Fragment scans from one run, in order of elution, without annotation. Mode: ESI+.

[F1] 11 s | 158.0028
{78.9972 | 91 / 90.9477 | 44 / 97.0076 | 571 / 106.9919 | 315 / 125.0024 | 999 / 125.9609 | 46 / 128.9505 | 106 / 135.9451 | 54 / 146.9612 | 124 / 153.9556 | 53}

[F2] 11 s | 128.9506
{70.9420 | 119 / 85.0069 | 813 / 86.0062 | 416 / 87.9446 | 221 / 88.0757 | 65 / 88.9523 | 170 / 97.0073 | 54 / 105.9551 | 565 / 111.9682 | 205 / 122.0195 | 90 / 123.9657 | 999}

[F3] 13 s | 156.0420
{70.9421 | 18 / 72.9374 | 284 / 73.9378 | 119 / 74.0967 | 196 / 74.9377 | 60 / 90.9476 | 215 / 91.9483 | 97 / 92.9481 | 34 / 94.0612 | 14 / 96.9260 | 15 / 108.9583 | 66 / 109.9584 | 19 / 113.9637 | 213 / 114.9480 | 23 / 114.9656 | 170 / 115.9642 | 172 / 117.9360 | 15 / 126.9556 | 25 / 127.9487 | 13 / 130.0626 | 126 / 131.9741 | 135 / 132.9589 | 31 / 132.9762 | 181 / 133.9746 | 100 / 144.9661 | 26 / 151.9603 | 24 / 156.0420 | 999}

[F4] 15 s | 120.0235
{76.9985 | 85 / 78.9972 | 161 / 79.0213 | 704 / 86.0036 | 449 / 95.0088 | 183 / 97.0075 | 934 / 102.0129 | 86 / 102.0912 | 46 / 120.0235 | 999}

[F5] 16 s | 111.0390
{70.9421 | 109 / 77.9989 | 58 / 79.0180 | 117 / 87.0041 | 316 / 88.0042 | 999 / 88.0231 | 139 / 88.9522 | 130 / 89.0019 | 74 / 97.0095 | 519}

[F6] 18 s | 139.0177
{70.9421 | 60 / 72.9374 | 702 / 74.0967 | 249 / 74.9757 | 71 / 79.9489 | 68 / 80.9451 | 143 / 88.9684 | 127 / 90.9476 | 442 / 97.0646 | 42 / 97.9913 | 112 / 98.9837 | 49 / 108.9580 | 245 / 113.9636 | 892 / 114.9710 | 49 / 115.9703 | 446 / 116.0014 | 215 / 116.9653 | 999 / 116.9722 | 284 / 121.0394 | 110 / 128.9504 | 296 / 129.9524 | 340 / 131.9742 | 608 / 134.0120 | 102}

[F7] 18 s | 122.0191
{70.0128 | 237 / 79.0180 | 999 / 88.0232 | 423 / 97.0076 | 170 / 122.0191 | 518}

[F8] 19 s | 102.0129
{70.0128 | 213 / 78.9971 | 132 / 79.0180 | 978 / 88.0232 | 374 / 97.0076 | 999}

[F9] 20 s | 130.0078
{70.9421 | 42 / 71.9296 | 230 / 72.9374 | 67 / 77.9988 | 89 / 78.9972 | 177 / 86.0064 | 46 / 87.0041 | 834 / 88.9526 | 173 / 89.9397 | 92 / 90.9477 | 54 / 96.0093 | 81 / 97.0076 | 999 / 106.9629 | 57 / 107.9503 | 225 / 113.9636 | 301 / 120.0235 | 243 / 125.9610 | 366}

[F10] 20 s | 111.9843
{70.9421 | 999 / 71.9296 | 142 / 77.0128 | 76 / 82.0114 | 72 / 86.0182 | 45 / 88.0044 | 117 / 88.9523 | 902 / 89.0019 | 796 / 97.0091 | 62 / 98.0073 | 492 / 106.9632 | 267 / 107.0005 | 73}

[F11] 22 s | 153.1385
{70.9421 | 187 / 71.9296 | 31 / 71.9403 | 21 / 72.9374 | 13 / 75.8982 | 13 / 88.9523 | 136 / 89.0020 | 43 / 98.0070 | 19 / 100.0140 | 18 / 102.0219 | 14 / 106.9629 | 56 / 107.9500 | 15 / 111.0438 | 22 / 111.9683 | 283 / 116.9658 | 21 / 124.0612 | 12 / 125.0593 | 12 / 125.9611 | 16 / 129.9786 | 162 / 130.0164 | 24 / 130.9818 | 61 / 148.9768 | 28 / 153.1385 | 999}

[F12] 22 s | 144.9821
{97.0076 | 148 / 121.9661 | 155 / 122.0191 | 999}

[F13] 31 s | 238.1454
{71.9294 | 49 / 72.9374 | 128 / 90.9476 | 197 / 107.9501 | 61 / 108.9583 | 125 / 123.9449 | 43 / 125.9610 | 210 / 129.9713 | 43 / 133.9656 | 70 / 134.9734 | 43 / 136.9538 | 43 / 145.9659 | 98 / 147.9822 | 48 / 149.9608 | 274 / 151.9767 | 412 / 153.9551 | 53 / 163.9763 | 207 / 164.9847 | 115 / 165.9918 | 76 / 167.9710 | 75 / 168.9795 | 47 / 170.0812 | 45 / 176.9796 | 63 / 177.9922 | 999 / 181.9866 | 82 / 189.9927 | 43 / 208.0025 | 121 / 214.9962 | 48}

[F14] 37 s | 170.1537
{70.9421 | 25 / 78.9972 | 28 / 87.9445 | 59 / 88.9525 | 35 / 97.0076 | 217 / 105.9550 | 121 / 107.9596 | 67 / 112.0760 | 27 / 120.0233 | 86 / 123.9656 | 176 / 128.9711 | 279 / 130.0078 | 75 / 146.9817 | 412 / 148.0180 | 126 / 170.1538 | 999}

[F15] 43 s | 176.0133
{78.9972 | 81 / 97.0076 | 375 / 106.9919 | 378 / 125.0025 | 999 / 158.0027 | 150 / 176.0132 | 107}

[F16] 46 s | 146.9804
{97.0076 | 45 / 105.9543 | 72 / 118.0651 | 130 / 123.9644 | 999 / 124.0148 | 371 / 142.0250 | 81 / 146.9814 | 111}

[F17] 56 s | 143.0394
{78.9972 | 65 / 79.0180 | 133 / 84.9597 | 70 / 88.0232 | 51 / 97.0076 | 385 / 102.0130 | 63 / 120.0236 | 999}

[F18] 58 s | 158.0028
{78.9972 | 98 / 97.0076 | 615 / 106.9919 | 326 / 125.0024 | 999 / 128.9506 | 57 / 146.9610 | 58}

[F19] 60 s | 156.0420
{70.9418 | 20 / 72.9374 | 276 / 73.9379 | 126 / 74.0966 | 148 / 74.9377 | 81 / 90.9476 | 215 / 91.9481 | 89 / 92.9482 | 43 / 108.9580 | 49 / 113.9638 | 181 / 114.9664 | 174 / 115.9642 | 173 / 130.0628 | 110 / 131.9742 | 146 / 132.9766 | 125 / 133.9502 | 28 / 133.9745 | 63 / 144.9657 | 38 / 151.9610 | 27 / 156.0420 | 999}

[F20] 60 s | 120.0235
{76.9985 | 79 / 78.9972 | 166 / 79.0213 | 551 / 86.0036 | 426 / 92.0494 | 53 / 95.0088 | 135 / 97.0076 | 999 / 102.0128 | 70 / 120.0235 | 929}

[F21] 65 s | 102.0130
{70.0129 | 264 / 78.9972 | 153 / 79.0180 | 999 / 88.0232 | 397 / 97.0076 | 987}

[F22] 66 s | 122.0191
{70.0129 | 223 / 79.0180 | 999 / 88.0232 | 389 / 97.0076 | 141 / 122.0192 | 461}

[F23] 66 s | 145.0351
{97.0076 | 148 / 121.9661 | 127 / 122.0191 | 999}

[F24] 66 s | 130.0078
{71.9296 | 154 / 72.9374 | 54 / 77.9989 | 153 / 78.9973 | 120 / 86.0064 | 52 / 87.0041 | 999 / 88.9525 | 135 / 89.9401 | 48 / 96.0093 | 102 / 97.0076 | 890 / 106.9629 | 53 / 107.9503 | 142 / 113.9636 | 312 / 120.0236 | 207 / 125.9609 | 229}

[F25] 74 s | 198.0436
{84.9599 | 82 / 115.9641 | 107 / 126.9555 | 162 / 133.9498 | 89 / 133.9746 | 57 / 144.9660 | 160 / 151.9603 | 40 / 156.9750 | 55 / 174.9849 | 999}

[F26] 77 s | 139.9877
{74.0966 | 999 / 80.9452 | 96 / 114.0889 | 125 / 116.9656 | 686}

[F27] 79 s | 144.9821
{97.0076 | 156 / 121.9661 | 134 / 122.0192 | 999}

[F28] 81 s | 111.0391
{70.0129 | 52 / 70.9421 | 169 / 77.0129 | 78 / 79.0181 | 202 / 87.0041 | 319 / 88.0042 | 999 / 88.0232 | 186 / 88.9524 | 67 / 89.0019 | 73 / 90.9475 | 41 / 97.0095 | 504 / 98.0070 | 43}

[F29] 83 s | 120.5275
{76.9985 | 129 / 78.9972 | 185 / 79.0214 | 649 / 84.9598 | 65 / 86.0036 | 553 / 95.0088 | 188 / 97.0076 | 999 / 102.0129 | 98 / 102.0913 | 49}

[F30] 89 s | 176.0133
{78.9973 | 63 / 97.0076 | 386 / 106.9919 | 416 / 125.0024 | 999 / 130.0088 | 42 / 148.0179 | 62 / 158.0028 | 155 / 176.0132 | 99}

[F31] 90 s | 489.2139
{285.1211 | 117 / 340.1635 | 169 / 342.1790 | 73 / 398.1920 | 72 / 425.2155 | 999 / 489.2140 | 729}

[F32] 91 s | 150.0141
{97.0075 | 80 / 99.0031 | 323 / 105.9629 | 156 / 107.9504 | 47 / 116.9659 | 152 / 122.0191 | 999 / 125.9612 | 52 / 126.9614 | 104 / 126.9716 | 89 / 132.0034 | 98 / 140.9513 | 41 / 150.0140 | 741}

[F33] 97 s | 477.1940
{98.9238 | 51 / 140.0380 | 50 / 273.0998 | 88 / 273.9909 | 55 / 300.9170 | 67 / 328.1425 | 175 / 330.1583 | 83 / 386.1723 | 123 / 413.1965 | 999 / 477.1907 | 851}

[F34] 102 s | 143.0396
{70.0129 | 52 / 78.9972 | 67 / 79.0181 | 258 / 84.9598 | 53 / 88.0232 | 126 / 97.0077 | 384 / 102.0131 | 58 / 120.0236 | 999}

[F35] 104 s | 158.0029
{78.9972 | 90 / 97.0076 | 560 / 106.9919 | 325 / 125.0025 | 999 / 128.9506 | 47 / 146.9615 | 63}

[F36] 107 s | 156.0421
{72.9373 | 195 / 73.9379 | 89 / 74.0967 | 163 / 74.9378 | 46 / 85.8881 | 15 / 90.9477 | 134 / 91.9482 | 66 / 105.0731 | 41 / 108.9583 | 41 / 109.9588 | 19 / 113.9637 | 125 / 114.9652 | 154 / 115.9642 | 108 / 126.9556 | 24 / 130.0627 | 124 / 131.9746 | 109 / 132.9764 | 114 / 133.9748 | 64 / 156.0422 | 999}

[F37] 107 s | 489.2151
{285.1213 | 148 / 340.1624 | 180 / 342.1784 | 91 / 398.1926 | 95 / 425.2161 | 999 / 489.2145 | 645}

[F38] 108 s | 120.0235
{76.9984 | 122 / 78.9972 | 171 / 79.0214 | 773 / 86.0037 | 452 / 95.0089 | 180 / 97.0076 | 970 / 102.0130 | 69 / 120.0236 | 999}

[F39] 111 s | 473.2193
{269.1251 | 108 / 303.9519 | 46 / 324.1668 | 183 / 326.1841 | 97 / 382.1989 | 79 / 409.2212 | 999 / 473.2194 | 703}

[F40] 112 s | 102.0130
{70.0129 | 243 / 78.9973 | 126 / 79.0181 | 999 / 88.0232 | 419 / 97.0076 | 801}

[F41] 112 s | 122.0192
{70.0129 | 264 / 79.0181 | 999 / 88.0232 | 407 / 97.0077 | 100 / 122.0192 | 314}

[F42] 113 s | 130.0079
{71.9296 | 107 / 72.9373 | 49 / 77.9990 | 101 / 78.9972 | 146 / 86.0065 | 46 / 87.0041 | 848 / 88.9526 | 148 / 90.9476 | 44 / 96.0094 | 81 / 97.0076 | 999 / 107.9503 | 108 / 111.9681 | 45 / 113.9637 | 283 / 120.0236 | 262 / 125.9610 | 186}

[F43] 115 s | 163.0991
{80.9453 | 200 / 81.0701 | 46 / 82.0654 | 62 / 84.9598 | 295 / 98.9558 | 86 / 100.0244 | 52 / 102.9704 | 100 / 116.9661 | 865 / 120.9809 | 53 / 121.9580 | 48 / 139.9821 | 999 / 140.0299 | 221 / 160.0759 | 72 / 163.0989 | 171}

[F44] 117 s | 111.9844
{70.9421 | 972 / 71.9296 | 147 / 77.0131 | 175 / 82.0114 | 72 / 88.0043 | 123 / 88.0231 | 67 / 88.9525 | 665 / 89.0019 | 999 / 98.0074 | 568 / 100.0111 | 97 / 106.9629 | 220}

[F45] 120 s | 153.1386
{70.9422 | 94 / 71.9297 | 24 / 71.9405 | 18 / 88.9525 | 79 / 89.0020 | 21 / 98.0073 | 11 / 106.9629 | 30 / 109.9588 | 13 / 111.0440 | 14 / 111.9682 | 170 / 113.8942 | 11 / 129.9787 | 111 / 129.9864 | 14 / 130.0164 | 20 / 130.9667 | 14 / 130.9818 | 45 / 148.9767 | 24 / 153.1386 | 999}

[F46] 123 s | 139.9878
{74.0967 | 999 / 80.9452 | 85 / 114.0890 | 117 / 116.9656 | 589 / 116.9717 | 90}

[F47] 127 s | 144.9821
{97.0077 | 142 / 121.9662 | 157 / 122.0192 | 999}

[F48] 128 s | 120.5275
{76.9985 | 174 / 78.9973 | 159 / 79.0214 | 760 / 84.9600 | 61 / 86.0037 | 674 / 91.0545 | 65 / 95.0089 | 233 / 97.0077 | 999 / 102.0131 | 91 / 102.0914 | 42}

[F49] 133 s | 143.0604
{70.0129 | 41 / 78.9972 | 62 / 79.0181 | 235 / 84.9598 | 52 / 88.0232 | 111 / 97.0076 | 381 / 102.0130 | 54 / 120.0236 | 999}

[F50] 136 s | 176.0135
{78.9973 | 72 / 97.0076 | 351 / 106.9919 | 359 / 125.0025 | 999 / 135.0441 | 43 / 148.0185 | 41 / 158.0030 | 150 / 176.0135 | 114}

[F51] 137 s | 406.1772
{151.0844 | 117 / 259.1416 | 95 / 315.1542 | 268 / 342.1790 | 999 / 406.1776 | 731}

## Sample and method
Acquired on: Q Exactive
Preparation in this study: Natural products mixture analysed on a Q Exactive with a 10 cm C18 column.
Study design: A mixture of natural products from the NIH collection was analysed by LC-MS on a Q Exactive.
Material: NIH natural products mixture
Method: Q Exactive, C18 column 10 cm
Dataset: NIH NP mixture UV
